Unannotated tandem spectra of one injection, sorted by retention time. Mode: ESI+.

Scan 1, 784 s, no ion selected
<pre>
mz: 718.8000; abundance: 3
mz: 732.7000; abundance: 4
mz: 733.8000; abundance: 5
mz: 734.9000; abundance: 6
mz: 753.8000; abundance: 7
mz: 758.9000; abundance: 2
mz: 760.8000; abundance: 96
mz: 761.8000; abundance: 29
mz: 762.9000; abundance: 10
mz: 774.9000; abundance: 5
mz: 786.7000; abundance: 100
mz: 787.6000; abundance: 27
mz: 788.9000; abundance: 6
mz: 789.7000; abundance: 3
mz: 812.8000; abundance: 5
mz: 814.0000; abundance: 3
</pre>

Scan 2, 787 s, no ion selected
<pre>
mz: 718.7000; abundance: 5
mz: 732.8000; abundance: 2
mz: 734.9000; abundance: 5
mz: 753.7000; abundance: 3
mz: 758.8000; abundance: 4
mz: 760.7000; abundance: 100
mz: 761.8000; abundance: 29
mz: 762.9000; abundance: 7
mz: 774.8000; abundance: 6
mz: 786.8000; abundance: 69
mz: 787.8000; abundance: 41
mz: 788.8000; abundance: 4
mz: 812.8000; abundance: 3
</pre>

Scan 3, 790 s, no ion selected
<pre>
mz: 718.8000; abundance: 5
mz: 732.8000; abundance: 8
mz: 734.9000; abundance: 13
mz: 735.9000; abundance: 4
mz: 744.7000; abundance: 8
mz: 745.5000; abundance: 4
mz: 753.8000; abundance: 8
mz: 758.8000; abundance: 6
mz: 760.9000; abundance: 85
mz: 761.7000; abundance: 46
mz: 762.9000; abundance: 9
mz: 774.7000; abundance: 10
mz: 776.0000; abundance: 3
mz: 786.6000; abundance: 100
mz: 787.9000; abundance: 36
mz: 788.9000; abundance: 13
mz: 789.7000; abundance: 3
mz: 800.7000; abundance: 3
mz: 812.7000; abundance: 6
mz: 813.7000; abundance: 4
</pre>

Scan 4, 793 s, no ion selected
<pre>
mz: 718.8000; abundance: 5
mz: 732.7000; abundance: 4
mz: 734.7000; abundance: 13
mz: 735.8000; abundance: 2
mz: 744.6000; abundance: 7
mz: 745.8000; abundance: 4
mz: 753.8000; abundance: 6
mz: 754.9000; abundance: 4
mz: 758.9000; abundance: 7
mz: 760.8000; abundance: 89
mz: 761.6000; abundance: 27
mz: 762.8000; abundance: 7
mz: 763.5000; abundance: 2
mz: 774.7000; abundance: 7
mz: 775.9000; abundance: 3
mz: 786.9000; abundance: 100
mz: 787.9000; abundance: 38
mz: 788.9000; abundance: 8
mz: 812.8000; abundance: 6
mz: 813.8000; abundance: 3
</pre>

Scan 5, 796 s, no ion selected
<pre>
mz: 718.9000; abundance: 8
mz: 720.8000; abundance: 6
mz: 732.9000; abundance: 4
mz: 734.8000; abundance: 22
mz: 735.6000; abundance: 4
mz: 744.8000; abundance: 13
mz: 745.7000; abundance: 7
mz: 746.8000; abundance: 4
mz: 753.8000; abundance: 12
mz: 758.6000; abundance: 12
mz: 760.9000; abundance: 90
mz: 761.7000; abundance: 63
mz: 762.7000; abundance: 10
mz: 774.8000; abundance: 11
mz: 775.8000; abundance: 4
mz: 786.6000; abundance: 100
mz: 787.9000; abundance: 37
mz: 788.8000; abundance: 11
mz: 800.8000; abundance: 4
mz: 812.8000; abundance: 6
</pre>

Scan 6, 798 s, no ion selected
<pre>
mz: 718.8000; abundance: 8
mz: 720.8000; abundance: 14
mz: 732.7000; abundance: 5
mz: 734.8000; abundance: 12
mz: 735.8000; abundance: 6
mz: 744.9000; abundance: 41
mz: 746.0000; abundance: 7
mz: 746.8000; abundance: 8
mz: 753.8000; abundance: 9
mz: 758.7000; abundance: 6
mz: 760.8000; abundance: 100
mz: 761.7000; abundance: 31
mz: 762.7000; abundance: 8
mz: 770.9000; abundance: 4
mz: 774.9000; abundance: 16
mz: 786.8000; abundance: 77
mz: 787.8000; abundance: 55
mz: 788.6000; abundance: 9
mz: 812.9000; abundance: 8
mz: 813.7000; abundance: 6
</pre>

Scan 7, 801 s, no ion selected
<pre>
mz: 718.9000; abundance: 6
mz: 720.8000; abundance: 20
mz: 721.6000; abundance: 10
mz: 732.7000; abundance: 7
mz: 734.6000; abundance: 16
mz: 744.8000; abundance: 27
mz: 745.7000; abundance: 11
mz: 746.6000; abundance: 20
mz: 747.8000; abundance: 7
mz: 753.9000; abundance: 5
mz: 758.8000; abundance: 8
mz: 760.6000; abundance: 97
mz: 761.7000; abundance: 62
mz: 762.9000; abundance: 10
mz: 770.8000; abundance: 9
mz: 774.6000; abundance: 8
mz: 786.8000; abundance: 100
mz: 787.9000; abundance: 47
mz: 788.9000; abundance: 12
mz: 813.7000; abundance: 5
</pre>

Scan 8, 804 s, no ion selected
<pre>
mz: 720.6000; abundance: 37
mz: 721.9000; abundance: 15
mz: 732.8000; abundance: 6
mz: 734.7000; abundance: 18
mz: 744.9000; abundance: 26
mz: 745.8000; abundance: 10
mz: 746.8000; abundance: 88
mz: 747.6000; abundance: 16
mz: 748.8000; abundance: 8
mz: 753.6000; abundance: 9
mz: 758.6000; abundance: 9
mz: 760.8000; abundance: 100
mz: 761.8000; abundance: 50
mz: 762.6000; abundance: 11
mz: 770.9000; abundance: 9
mz: 774.8000; abundance: 10
mz: 786.8000; abundance: 87
mz: 787.9000; abundance: 67
mz: 788.9000; abundance: 20
mz: 813.0000; abundance: 8
</pre>

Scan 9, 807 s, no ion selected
<pre>
mz: 720.8000; abundance: 45
mz: 721.8000; abundance: 19
mz: 732.5000; abundance: 5
mz: 734.8000; abundance: 16
mz: 744.9000; abundance: 18
mz: 745.8000; abundance: 10
mz: 746.7000; abundance: 85
mz: 747.9000; abundance: 34
mz: 748.6000; abundance: 7
mz: 753.8000; abundance: 8
mz: 758.5000; abundance: 5
mz: 760.9000; abundance: 95
mz: 761.7000; abundance: 49
mz: 762.8000; abundance: 8
mz: 770.6000; abundance: 6
mz: 774.8000; abundance: 6
mz: 786.9000; abundance: 100
mz: 787.9000; abundance: 26
mz: 788.9000; abundance: 9
mz: 812.7000; abundance: 7
</pre>

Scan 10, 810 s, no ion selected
<pre>
mz: 718.6000; abundance: 4
mz: 720.7000; abundance: 33
mz: 721.8000; abundance: 20
mz: 732.9000; abundance: 6
mz: 734.6000; abundance: 9
mz: 744.7000; abundance: 18
mz: 745.7000; abundance: 10
mz: 746.8000; abundance: 94
mz: 747.6000; abundance: 44
mz: 748.6000; abundance: 8
mz: 758.7000; abundance: 4
mz: 760.8000; abundance: 100
mz: 761.9000; abundance: 34
mz: 762.9000; abundance: 12
mz: 770.7000; abundance: 8
mz: 772.7000; abundance: 8
mz: 774.9000; abundance: 5
mz: 786.9000; abundance: 57
mz: 787.9000; abundance: 36
mz: 788.9000; abundance: 10
</pre>

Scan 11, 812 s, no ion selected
<pre>
mz: 720.9000; abundance: 36
mz: 721.9000; abundance: 10
mz: 734.4000; abundance: 5
mz: 734.8000; abundance: 7
mz: 744.8000; abundance: 11
mz: 745.8000; abundance: 3
mz: 746.8000; abundance: 100
mz: 747.9000; abundance: 60
mz: 748.9000; abundance: 9
mz: 758.7000; abundance: 5
mz: 760.8000; abundance: 59
mz: 761.8000; abundance: 23
mz: 762.9000; abundance: 5
mz: 770.8000; abundance: 4
mz: 772.9000; abundance: 6
mz: 773.9000; abundance: 4
mz: 786.8000; abundance: 50
mz: 787.9000; abundance: 21
mz: 788.8000; abundance: 7
mz: 812.8000; abundance: 5
</pre>

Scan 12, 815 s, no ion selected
<pre>
mz: 720.8000; abundance: 61
mz: 721.7000; abundance: 16
mz: 734.9000; abundance: 8
mz: 744.8000; abundance: 17
mz: 746.9000; abundance: 100
mz: 747.9000; abundance: 52
mz: 748.9000; abundance: 9
mz: 753.6000; abundance: 5
mz: 758.8000; abundance: 8
mz: 760.8000; abundance: 59
mz: 761.7000; abundance: 18
mz: 762.8000; abundance: 13
mz: 763.9000; abundance: 13
mz: 770.7000; abundance: 7
mz: 772.9000; abundance: 36
mz: 773.8000; abundance: 7
mz: 786.8000; abundance: 65
mz: 787.9000; abundance: 42
mz: 788.8000; abundance: 19
mz: 789.9000; abundance: 9
</pre>

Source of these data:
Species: Homo sapiens
Sample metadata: method: P184 scan; material: mammary epithelial stem-like cells; strain: hMEC FL2
Project: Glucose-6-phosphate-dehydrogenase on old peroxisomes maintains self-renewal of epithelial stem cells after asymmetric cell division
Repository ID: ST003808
